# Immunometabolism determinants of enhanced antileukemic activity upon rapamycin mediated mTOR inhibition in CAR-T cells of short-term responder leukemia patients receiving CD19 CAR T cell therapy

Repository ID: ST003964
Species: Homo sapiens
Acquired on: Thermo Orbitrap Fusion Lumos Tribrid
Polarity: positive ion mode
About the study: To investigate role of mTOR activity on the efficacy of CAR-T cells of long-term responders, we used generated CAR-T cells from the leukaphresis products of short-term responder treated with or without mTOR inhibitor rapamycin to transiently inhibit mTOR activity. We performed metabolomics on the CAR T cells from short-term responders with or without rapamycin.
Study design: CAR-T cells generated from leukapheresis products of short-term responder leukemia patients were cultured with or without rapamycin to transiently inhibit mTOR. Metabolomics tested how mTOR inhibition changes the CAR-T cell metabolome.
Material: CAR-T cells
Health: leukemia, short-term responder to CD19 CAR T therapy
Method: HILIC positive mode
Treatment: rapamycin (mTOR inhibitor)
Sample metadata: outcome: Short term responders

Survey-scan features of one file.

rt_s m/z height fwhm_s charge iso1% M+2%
70 453.167 9.8e5 3 - - -
70 103.054 9.4e5 3 - - -
70 106.065 7.5e5 4 - - -
70 540.447 6.6e5 3 - - -
70 103.802 6.4e5 4 - - -
70 147.065 6.1e5 2 - - -
70 132.081 5.9e5 4 - - -
70 440.358 5.3e5 2 - - -
70 147.102 5.2e5 2 - - -
70 111.044 4.9e5 2 - - -
70 179.035 4.7e5 5 - - -
70 103.804 4.6e5 4 - - -
70 207.159 4.2e5 3 - - -
70 170.118 3.6e5 9 - - -
70 99.044 2.7e5 3 - - -
70 570.457 1.2e6 2 - - -
70 121.065 1.2e6 2 - - -
70 313.238 1.2e6 2 - - -
70 556.442 1.0e6 2 - - -
70 279.123 1.0e6 4 - - -
70 512.416 9.5e5 3 - - -
70 367.246 6.6e5 2 - - -
70 97.065 6.3e5 4 - - -
71 455.334 1.3e6 3 - - -
71 371.279 9.9e5 6 - - -
71 658.511 8.4e5 2 - - -
71 171.149 5.2e5 369 - - -
71 115.075 4.1e5 5 - - -
71 772.620 1.3e6 2 - - -
71 251.185 8.7e5 3 - - -
71 822.599 7.6e5 3 - - -
71 820.621 7.2e5 3 - - -
71 824.615 7.2e5 5 - - -
71 178.289 6.8e5 4 - - -
71 522.597 6.1e5 3 - - -
71 818.603 6.0e5 3 - - -
71 429.191 5.4e5 6 - - -
72 772.584 1.3e6 4 1 41 -
72 780.589 1.3e6 4 1 64 -
72 692.558 1.2e6 3 - - -
72 716.558 1.2e6 3 - - -
72 774.543 1.2e6 3 1 53 -
72 738.543 1.1e6 3 1 57 -
72 766.537 1.1e6 3 - - -
72 798.596 1.1e6 3 - - -
72 627.534 1.0e6 3 - - -
72 800.615 1.0e6 3 - - -
72 90.067 8.4e5 3 - - -
72 774.636 8.3e5 2 - - -
72 802.630 7.7e5 3 - - -
72 84.511 7.3e5 4 - - -
72 780.552 7.3e5 5 - - -
72 98.984 6.4e5 4 - - -
72 822.638 6.2e5 3 - - -
72 790.578 5.9e5 3 - - -
72 740.557 5.8e5 3 - - -
72 764.559 5.6e5 3 - - -
72 84.621 5.6e5 3 - - -
72 87.400 5.4e5 3 - - -
72 860.614 5.4e5 2 - - -
72 90.178 4.9e5 3 - - -
72 90.068 4.8e5 4 - - -
72 830.569 4.7e5 3 - - -
72 790.537 4.4e5 2 - - -
72 87.624 4.3e5 4 - - -
72 81.619 4.1e5 4 - - -
72 125.000 3.9e5 5 - - -
72 820.582 3.4e5 3 - - -
72 81.620 3.0e5 3 - - -
73 702.542 1.4e6 5 1 38 -
73 690.543 1.0e6 3 - - -
73 730.574 5.9e5 3 - - -
73 791.541 4.0e5 4 - - -
73 730.539 3.8e5 3 - - -
73 504.338 3.6e5 5 - - -
73 226.165 3.3e5 3 - - -
73 326.378 3.2e5 4 - - -
73 460.311 2.9e5 6 - - -
73 794.567 1.4e6 4 1 42 -
73 718.538 1.2e6 4 - - -
73 360.363 1.0e6 5 - - -
73 209.138 8.8e5 11 - - -
73 756.552 6.4e5 4 - - -
73 361.274 5.8e5 5 - - -
73 108.081 5.6e5 5 - - -
73 704.557 4.8e5 3 - - -
74 583.508 5.2e5 3 - - -
74 728.557 5.0e5 5 - - -
74 868.653 4.3e5 3 - - -
74 340.394 3.6e5 5 - - -
74 846.668 3.2e5 4 - - -
74 140.002 2.9e5 7 - - -
74 312.363 7.5e5 5 - - -
74 818.639 7.0e5 4 - - -
75 356.352 9.4e5 5 - - -
75 81.045 9.1e5 35 - - -
75 242.284 7.0e5 6 - - -
75 147.113 2.6e5 5 - - -
75 445.234 1.9e5 3 - - -
75 179.035 1.1e6 4 - - -
75 290.269 1.0e6 4 1 19 -
75 811.669 7.1e5 6 1 48 -
75 304.300 7.0e5 5 - - -
75 272.258 4.3e5 2 - - -
75 181.033 3.7e5 3 - - -
75 412.321 3.6e5 3 - - -
75 655.335 3.5e5 10 - - -
75 258.279 2.6e5 4 - - -
75 799.668 2.2e5 4 - - -
75 267.207 2.0e5 6 - - -
75 164.007 1.8e5 9 - - -
75 786.657 1.5e5 3 - - -
76 731.606 1.4e6 5 1 48 -
76 284.331 7.2e5 6 - - -
76 277.191 5.7e5 7 1 20 -
76 414.249 5.1e5 4 - - -
76 437.194 4.3e5 5 - - -
76 388.254 3.8e5 12 - - -
76 395.277 3.7e5 4 - - -
76 239.079 3.2e5 5 - - -
76 272.186 2.9e5 10 - - -
76 536.165 2.9e5 11 - - -
76 218.211 2.6e5 6 - - -
76 213.113 2.6e5 10 - - -
76 409.175 2.6e5 5 - - -
76 729.590 2.5e5 5 - - -
76 153.139 2.0e5 11 - - -
76 268.999 2.0e5 6 - - -
76 293.223 1.9e5 5 - - -
76 86.096 1.9e5 11 - - -
76 475.271 1.6e5 2 - - -
76 228.269 1.5e5 5 - - -
76 344.316 1.3e5 5 - - -
77 97.076 8.6e5 5 - - -
77 717.590 6.8e5 5 - - -
77 787.668 6.0e5 7 1 43 26
77 695.358 5.7e5 5 1 44 -
77 157.170 4.8e5 10 - - -
77 759.636 4.3e5 5 - - -
77 109.076 2.4e5 7 - - -
77 179.118 2.1e5 10 - - -
77 167.154 1.8e5 6 - - -
77 428.373 1.8e5 4 - - -
77 157.975 1.6e5 5 - - -
77 274.274 7.5e5 9 1 21 -
77 701.559 7.0e5 5 - - -
77 254.248 5.8e5 4 1 23 -
77 162.009 4.6e5 9 - - -
77 200.237 4.4e5 10 - - -
77 785.653 3.8e5 5 - - -
77 203.008 2.5e5 5 - - -
77 358.243 2.0e5 6 - - -
77 725.559 1.7e5 3 - - -
77 131.118 1.5e5 10 - - -
78 316.321 1.0e6 4 1 21 -
78 118.123 5.0e5 9 - - -
78 689.559 4.5e5 5 1 42 -
78 230.248 4.5e5 8 - - -
78 78.175 3.6e5 5 - - -
78 358.368 3.3e5 5 - - -
78 111.092 3.2e5 23 - - -
78 733.618 2.6e5 5 - - -
78 210.160 2.3e5 5 - - -
78 152.047 2.0e5 6 - - -
78 224.176 2.0e5 10 - - -
78 369.348 1.9e5 6 - - -
78 262.238 1.9e5 5 - - -
78 78.176 1.8e5 4 - - -
78 182.139 1.6e5 3 - - -
78 127.087 1.4e5 17 - - -
78 113.071 1.3e5 20 - - -
78 123.092 1.3e5 7 - - -
78 364.142 1.2e5 19 - - -
78 156.113 7.6e5 13 - - -
78 214.253 6.0e5 5 - - -
78 675.543 5.9e5 4 1 35 -
78 196.144 3.9e5 11 - - -
78 191.154 3.5e5 22 - - -
78 106.086 3.2e5 58 - - -
78 402.358 2.9e5 9 - - -
78 476.306 2.9e5 8 - - -
78 243.020 2.5e5 7 - - -
78 339.185 2.4e5 3 - - -
78 330.337 2.4e5 5 - - -
78 182.998 2.1e5 8 - - -
78 572.335 2.0e5 3 - - -
78 537.166 1.5e5 12 - - -
78 610.184 1.5e5 21 - - -
78 78.286 1.4e5 4 - - -
78 205.170 1.3e5 5 - - -
79 228.020 7.5e5 9 - - -
79 140.126 2.1e5 9 - - -
79 178.123 1.8e5 7 - - -
79 346.132 1.8e5 11 - - -
79 272.295 1.4e5 7 - - -
79 133.086 1.4e5 9 - - -
79 760.641 1.3e5 3 - - -
79 131.082 1.3e5 5 - - -
79 288.290 1.1e6 5 1 21 -
79 121.966 7.8e5 2 - - -
79 198.053 7.7e5 9 - - -
79 219.113 3.5e5 6 - - -
79 103.125 1.7e5 9 - - -
79 187.957 1.6e5 16 - - -
79 146.118 1.4e5 7 - - -
79 80.131 1.3e5 3 - - -
80 247.094 5.8e5 22 - - -
80 202.086 1.9e5 5 - - -
80 302.306 1.5e5 6 - - -
80 337.143 1.5e5 16 - - -
80 122.081 1.4e5 22 - - -
81 138.091 6.5e5 22 - - -
81 246.110 1.3e5 18 - - -
81 190.144 3.7e5 7 - - -
81 217.105 3.6e5 10 - - -
81 144.986 2.8e5 3 - - -
81 186.994 1.4e5 6 - - -
82 172.133 5.6e5 9 - - -
82 102.131 3.6e5 7 - - -
82 665.460 1.7e5 39 - - -
82 299.062 1.7e5 6 - - -
82 528.275 1.5e5 9 - - -
82 174.149 1.5e5 7 - - -
82 214.180 1.1e5 25 - - -
83 540.446 1.4e5 25 - - -
83 139.123 9.6e5 7 - - -
83 123.964 7.1e5 6 - - -
83 805.549 2.1e5 5 - - -
83 496.421 1.4e5 14 - - -
83 446.384 1.2e5 7 - - -
84 759.565 9.8e5 6 - - -
84 97.076 8.1e5 5 - - -
84 702.213 1.5e5 55 - - -
84 94.065 1.5e5 30 - - -
85 526.431 2.5e5 16 - - -
85 628.194 2.3e5 81 - - -
85 371.279 1.3e5 7 - - -
86 144.988 6.6e5 5 - - -
86 102.131 4.5e5 2 - - -
86 144.989 4.4e5 2 - - -
86 433.352 2.9e5 6 - - -
86 146.987 2.6e5 8 - - -
87 341.305 8.1e5 7 1 28 -
87 232.998 1.4e5 4 - - -
87 310.919 1.2e5 11 - - -
87 450.379 7.8e5 7 1 26 -
87 455.334 5.0e5 6 1 34 -
87 512.415 2.2e5 7 - - -
87 211.997 1.6e5 8 - - -
87 655.314 1.3e5 4 - - -
88 295.227 2.3e5 6 - - -
88 85.076 1.3e5 13 - - -
89 570.457 2.7e5 7 - - -
89 396.979 1.3e5 17 - - -
89 133.065 1.2e5 9 - - -
89 556.441 2.7e5 7 1 33 -
89 413.253 1.9e5 10 - - -
89 340.348 1.3e5 19 - - -
89 430.280 1.3e5 9 - - -
90 454.425 5.6e5 9 1 40 -
90 387.310 2.7e5 8 - - -
90 173.078 1.7e5 15 - - -
90 584.473 1.5e5 8 - - -
90 628.499 1.4e5 5 - - -
90 313.237 1.3e5 10 - - -
90 436.415 1.2e5 5 - - -
90 313.274 1.1e5 19 - - -
90 380.264 1.1e5 18 - - -
91 614.484 3.3e5 4 1 33 -
92 209.138 6.7e5 5 1 12 -
92 664.457 5.9e5 230 - - -
92 600.468 2.9e5 4 - - -
92 426.394 2.5e5 5 - - -
92 226.165 2.3e5 4 - - -
92 100.076 7.4e5 13 - - -
92 145.979 4.4e5 9 - - -
92 658.509 2.4e5 4 - - -
92 555.176 1.3e5 34 - - -
92 112.051 1.2e5 18 - - -
93 105.954 7.9e5 14 - - -
93 123.964 7.7e5 35 - - -
93 239.106 2.5e5 19 - - -
93 146.973 1.9e5 4 - - -
93 219.113 1.9e5 4 - - -
93 86.060 1.4e5 20 - - -
93 103.132 1.2e6 4 - - -
93 139.123 9.5e5 5 - - -
93 97.076 9.4e5 9 - - -
93 74.060 5.6e5 25 - - -
93 156.138 4.0e5 5 - - -
93 116.107 4.0e5 19 - - -
93 223.064 3.2e5 86 - - -
93 128.107 2.8e5 8 - - -
93 88.076 2.7e5 20 - - -
93 220.170 2.3e5 16 - - -
93 127.123 1.7e5 8 - - -
93 281.051 1.3e5 38 - - -
93 117.066 1.2e5 16 - - -
93 186.149 1.1e5 9 - - -
93 212.128 1.1e5 5 - - -
94 316.321 3.8e5 6 - - -
94 208.170 3.3e5 173 - - -
94 644.494 1.9e5 5 - - -
94 142.123 1.8e5 20 - - -
94 147.977 1.7e5 17 - - -
94 292.227 1.7e5 6 - - -
94 218.154 1.6e5 21 - - -
94 394.353 1.4e5 35 - - -
94 688.520 1.4e5 5 - - -
94 174.149 1.3e5 8 - - -
94 168.138 1.3e5 8 - - -
94 703.542 1.2e5 2 - - -
94 144.139 1.2e5 7 - - -
94 356.352 1.2e5 5 - - -
95 228.232 3.1e5 33 - - -
95 445.120 1.8e5 24 - - -
95 457.212 1.3e5 13 - - -
95 290.160 2.7e5 14 - - -
95 372.101 2.2e5 31 - - -
95 304.176 1.9e5 18 - - -
95 297.243 1.7e5 9 - - -
95 468.389 1.6e5 29 - - -
95 267.196 1.5e5 16 - - -
96 416.352 3.6e5 4 1 33 -
96 330.264 3.1e5 22 - - -
96 336.326 2.9e5 26 - - -
96 805.548 2.4e5 6 1 62 -
96 336.202 2.3e5 16 - - -
96 123.117 2.3e5 25 - - -
96 352.196 2.0e5 7 - - -
96 382.243 1.1e5 11 - - -
96 759.563 1.4e6 11 - - -
96 663.453 1.3e6 265 - - -
96 355.070 5.5e5 109 - - -
96 207.124 4.7e5 24 - - -
96 276.196 4.1e5 17 - - -
96 232.998 3.6e5 5 - - -
96 680.480 3.5e5 235 1 65 -
96 214.988 2.9e5 4 - - -
96 807.562 2.7e5 9 1 46 -
96 99.044 2.4e5 10 - - -
96 251.185 2.3e5 29 - - -
96 279.232 2.3e5 5 - - -
96 258.206 1.8e5 31 - - -
96 318.191 1.8e5 16 - - -
96 270.191 1.7e5 2 - - -
96 424.363 1.6e5 21 - - -
96 373.098 1.5e5 76 - - -
96 785.579 1.5e5 9 - - -
96 383.264 1.4e5 5 - - -
96 325.201 1.4e5 19 - - -
96 376.233 1.4e5 14 - - -
96 354.337 1.3e5 24 - - -
96 253.165 1.3e5 3 - - -
97 100.076 1.1e6 5 - - -
97 431.206 5.3e5 5 1 27 -
97 311.185 4.9e5 5 - - -
97 310.201 4.1e5 25 - - -
97 352.321 3.4e5 25 - - -
97 783.565 3.2e5 11 - - -
97 136.112 2.4e5 6 - - -
97 209.154 2.0e5 9 - - -
97 248.059 1.8e5 48 - - -
97 437.374 1.6e5 2 - - -
97 309.206 1.5e5 9 - - -
97 398.238 1.5e5 9 - - -
97 362.217 1.3e5 22 - - -
97 183.102 1.3e5 12 - - -
97 237.112 1.3e5 22 - - -
97 281.175 1.3e5 11 - - -
97 147.055 1.3e5 7 - - -
97 454.265 1.3e5 10 - - -
97 212.991 1.3e5 21 - - -
97 141.091 1.3e5 24 - - -
97 87.044 1.3e5 18 - - -
97 434.275 1.3e5 4 - - -
97 324.202 1.2e5 21 - - -
97 243.159 1.2e5 5 - - -
97 258.170 1.1e5 8 - - -
97 123.080 1.0e6 14 - - -
97 448.165 4.2e5 3 - - -
97 170.118 3.4e5 12 - - -
97 279.093 3.3e5 25 - - -
97 438.379 2.6e5 36 - - -
97 272.150 2.6e5 8 - - -
97 482.405 2.3e5 40 - - -
97 209.117 2.0e5 6 - - -
97 348.202 1.9e5 6 - - -
97 113.060 1.8e5 12 - - -
97 465.191 1.8e5 3 - - -
97 154.123 1.6e5 9 - - -
97 297.083 1.6e5 21 - - -
97 153.091 1.5e5 13 - - -
97 227.212 1.5e5 7 - - -
97 629.195 1.5e5 17 - - -
97 131.070 1.5e5 8 - - -
97 291.196 1.5e5 3 - - -
97 344.243 1.5e5 9 - - -
97 255.159 1.4e5 12 - - -
97 380.228 1.4e5 16 - - -
